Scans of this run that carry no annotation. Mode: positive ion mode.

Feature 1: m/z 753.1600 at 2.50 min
peak_mz;RA
163.0390;12
219.0246;4
237.0334;6
377.0852;13
379.0601;4
399.0664;100
400.0696;15
401.0697;2
409.0258;2
622.0324;4

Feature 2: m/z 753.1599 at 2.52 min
peak_mz;RA
163.0396;16
164.0420;3
201.0134;3
219.0250;4
225.0131;4
377.0854;14
378.0898;4
399.0678;100
400.0712;20
401.0711;7
415.0338;3
622.0265;3

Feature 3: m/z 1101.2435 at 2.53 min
peak_mz;RA
163.0384;27
377.0883;82
378.0890;23
399.0679;81
567.0980;12
570.0958;49
570.6006;22
571.0964;14
573.0987;17
579.0966;18
747.1450;100
748.1454;35
749.1467;15
769.1223;21

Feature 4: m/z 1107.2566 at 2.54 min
peak_mz;RA
163.0398;8
377.0852;36
378.0850;6
399.0666;100
400.0705;18
401.0739;3
485.0958;4
573.0976;3
573.6027;2
578.0856;3
769.1282;8
770.1241;3
775.1472;3
776.1484;2

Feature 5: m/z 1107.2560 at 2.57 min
peak_mz;RA
163.0403;6
377.0841;25
378.0897;7
379.0978;2
399.0685;100
400.0711;11
401.0664;3
485.0972;2
578.0760;3
578.5884;2
733.1525;2
769.1223;6
775.1442;2
776.1467;3

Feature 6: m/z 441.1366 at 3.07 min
peak_mz;RA
97.1004;5
116.0705;4
117.0561;4
125.0999;6
134.0813;100
135.0842;6
212.1648;16
213.1694;5
230.1734;4
258.1711;42
259.1718;10
276.1806;55
277.1845;6
441.1371;36

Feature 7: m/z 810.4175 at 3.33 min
peak_mz;RA
141.1020;23
169.0968;27
173.1283;8
187.1076;100
188.1115;8
201.1222;13
280.1642;8
355.1977;13
369.2144;12
626.3171;13
710.3572;25
710.8613;23
711.3561;10
810.4104;9

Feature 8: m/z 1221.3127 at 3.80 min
peak_mz;RA
129.0554;2
147.0662;3
303.0506;100
304.0541;15
305.0578;3
465.1028;17
466.1070;3
611.1603;2

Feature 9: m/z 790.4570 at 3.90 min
peak_mz;RA
255.2094;13
435.2755;19
436.2766;6
592.3839;90
593.3878;31
594.3896;8
610.3988;9
611.3934;6
754.4383;63
755.4384;31
756.4478;9
772.4471;100
773.4504;57
774.4536;13

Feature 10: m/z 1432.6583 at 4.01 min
peak_mz;RA
145.0504;2
472.3448;2
1030.5177;2
1048.5240;4
1049.5303;2
1090.5520;2
1108.5452;2
1109.5476;2
1268.5851;2
1270.6213;2
1372.6323;9
1373.6411;7
1374.6420;3
1432.6569;100

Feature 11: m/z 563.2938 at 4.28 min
peak_mz;RA
145.0490;12
161.1315;8
255.2123;9
430.3328;10
457.2067;42
457.7077;15
490.3552;7
512.2428;13
526.7564;46
527.2564;15
535.7603;100
536.2629;41
536.7612;12
556.7700;9

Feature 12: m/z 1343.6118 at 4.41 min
peak_mz;RA
163.0596;11
271.2068;9
273.2234;8
295.1036;10
381.3159;12
399.3259;23
413.3053;100
414.3079;26
415.3210;30
416.3265;9
417.3354;30
575.3575;18
579.3860;8
597.3962;8

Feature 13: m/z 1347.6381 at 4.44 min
peak_mz;RA
163.0600;5
273.2223;3
295.1031;8
325.1123;4
399.3265;2
401.3417;5
415.3210;100
416.3248;30
417.3327;11
418.3384;2
419.3519;4
577.3734;12
578.3781;5
579.3870;3

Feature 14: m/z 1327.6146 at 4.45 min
peak_mz;RA
145.0496;7
163.0598;18
295.1027;17
325.1136;12
397.3109;7
399.3267;8
415.3206;100
416.3247;29
417.3361;63
418.3399;16
577.3742;17
578.3782;7
579.3887;22
580.3917;8

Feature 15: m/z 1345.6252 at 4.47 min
peak_mz;RA
163.0600;6
273.2215;7
295.1031;10
325.1121;4
401.3413;12
415.3212;100
416.3245;28
417.3351;11
419.3529;7
437.3620;3
577.3743;13
578.3757;4
579.3856;3
599.4164;4

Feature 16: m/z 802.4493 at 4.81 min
peak_mz;RA
166.0848;22
327.1351;28
337.1167;36
448.1837;25
460.1907;40
480.2143;27
490.1970;46
491.2036;26
492.2126;65
514.3715;36
522.2245;31
613.2650;89
645.2930;35
802.4475;100

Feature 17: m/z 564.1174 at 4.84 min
peak_mz;RA
147.0438;20
153.0182;33
269.0107;5
273.0760;100
274.0797;18
275.0831;4
287.0226;6
295.0574;7
311.0230;24
312.0266;5
329.0327;25
347.0441;27
348.0469;4
365.0559;19

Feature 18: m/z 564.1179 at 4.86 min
peak_mz;RA
147.0440;22
153.0184;29
154.0238;3
267.0339;3
273.0760;100
274.0795;14
295.0578;14
305.0331;4
311.0212;21
329.0346;25
330.0406;4
347.0441;30
348.0461;4
365.0557;14

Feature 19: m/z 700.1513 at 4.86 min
peak_mz;RA
147.0441;9
153.0178;14
273.0757;100
274.0792;15
311.0230;13
329.0332;16
347.0458;17
365.0554;8
541.0806;4
559.0907;3
583.0909;12
584.0983;4
601.0991;9
602.1046;4

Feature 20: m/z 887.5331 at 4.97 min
peak_mz;RA
86.0963;1
225.1252;1
237.1355;2
243.1322;3
254.1632;1
350.2220;2
356.2191;1
515.2964;4
532.3255;2
609.3689;2
694.4626;1
723.4609;1
740.4661;1
887.5338;100

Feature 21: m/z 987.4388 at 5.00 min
peak_mz;RA
145.0576;2
163.0571;2
273.2206;3
987.4401;100

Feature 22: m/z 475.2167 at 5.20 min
peak_mz;RA
109.0640;4
123.0413;11
137.0542;7
165.0166;21
165.0523;4
179.0695;5
191.0350;6
197.0795;7
209.0843;3
233.0806;100
234.0848;21
285.1288;4
353.1371;16
354.1436;5

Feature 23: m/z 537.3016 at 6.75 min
peak_mz;RA
113.0630;7
123.0802;6
163.0738;8
177.0892;10
179.0733;6
179.1059;6
197.0791;8
209.0787;6
237.1117;6
251.1257;6
279.1223;6
295.1116;7
295.1532;9
537.3030;100

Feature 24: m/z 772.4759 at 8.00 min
peak_mz;RA
123.0433;12
137.0575;17
209.0786;11
223.0936;13
249.1859;15
277.1803;100
278.1894;13
306.2769;20
337.2766;16
351.2145;20
613.4456;80
614.4492;20
631.4579;29
754.4674;14

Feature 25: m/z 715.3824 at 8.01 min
peak_mz;RA
123.0420;23
181.0858;9
183.0640;10
197.0779;15
207.1017;9
209.0792;21
253.1024;12
287.1099;48
311.1489;14
349.2049;10
357.1483;11
451.2719;10
469.2737;22
715.3849;100

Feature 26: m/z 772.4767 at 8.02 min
peak_mz;RA
123.0417;7
137.0601;19
223.0953;7
231.1754;8
249.1857;23
277.1804;100
278.1847;16
337.2744;21
351.2152;13
613.4470;74
614.4489;31
631.4547;28
632.4588;13
754.4644;7

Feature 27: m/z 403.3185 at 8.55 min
peak_mz;RA
123.0421;14
123.0803;7
137.0583;7
139.0729;5
151.0729;5
153.0923;12
163.1153;5
165.0518;4
183.0652;7
197.0784;10
235.1291;7
255.1239;9
403.3165;100

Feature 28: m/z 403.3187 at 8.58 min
peak_mz;RA
95.0478;7
97.0653;17
101.0609;8
111.0826;7
123.0432;9
137.0568;9
139.0726;7
148.0776;7
153.0517;7
197.0816;11
219.0967;9
255.1240;6
271.1158;8
403.3187;100

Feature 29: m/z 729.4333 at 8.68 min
peak_mz;RA
111.0456;5
123.0412;7
137.0594;34
138.0629;5
197.0796;5
203.1797;7
231.1753;14
249.1850;19
277.1805;100
278.1843;21
351.2162;10
613.4452;96
614.4487;37
615.4548;8

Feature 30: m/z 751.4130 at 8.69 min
peak_mz;RA
123.0424;9
137.0577;6
181.0824;6
211.0933;5
237.1087;5
277.1790;5
381.1902;5
439.2298;6
457.2279;5
635.4276;7
653.4377;100
654.4429;43
655.4476;6
751.4160;51

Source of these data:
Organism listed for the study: Homo sapiens
Acquired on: maXis
Preparation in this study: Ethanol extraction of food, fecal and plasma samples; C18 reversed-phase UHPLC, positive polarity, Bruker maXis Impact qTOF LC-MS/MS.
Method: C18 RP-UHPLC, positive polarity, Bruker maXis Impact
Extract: ethanol
Material: tomatoes.A
Title: CIAO C18-LC-MS/MS Positive Polarity
Tags: fecal, plasma, food
